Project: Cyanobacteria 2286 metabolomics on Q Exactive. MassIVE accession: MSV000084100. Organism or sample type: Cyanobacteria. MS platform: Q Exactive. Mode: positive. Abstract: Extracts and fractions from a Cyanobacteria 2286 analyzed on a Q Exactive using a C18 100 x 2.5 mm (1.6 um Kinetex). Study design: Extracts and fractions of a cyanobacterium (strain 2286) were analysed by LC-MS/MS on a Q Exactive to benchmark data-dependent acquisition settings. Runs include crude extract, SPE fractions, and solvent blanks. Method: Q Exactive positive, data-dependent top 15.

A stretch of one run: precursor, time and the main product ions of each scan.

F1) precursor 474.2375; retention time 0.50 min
474.2374 100
335.1394 29
309.1599 11
96.8717 7
63.0471 5
62.9915 6

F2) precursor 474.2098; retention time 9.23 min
451.1935 4
428.1789 32
423.1735 14
410.1686 8
405.1630 100
392.1558 3
387.1522 16
369.1377 3
351.1289 10
277.0059 6

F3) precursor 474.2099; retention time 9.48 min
433.1776 4
428.1797 33
423.1764 17
410.1689 6
405.1634 100
404.4489 5
388.7992 4
387.1544 6
351.3276 4
351.1322 9
289.9713 4
277.0070 7
224.0495 4
219.0908 4
131.8515 4
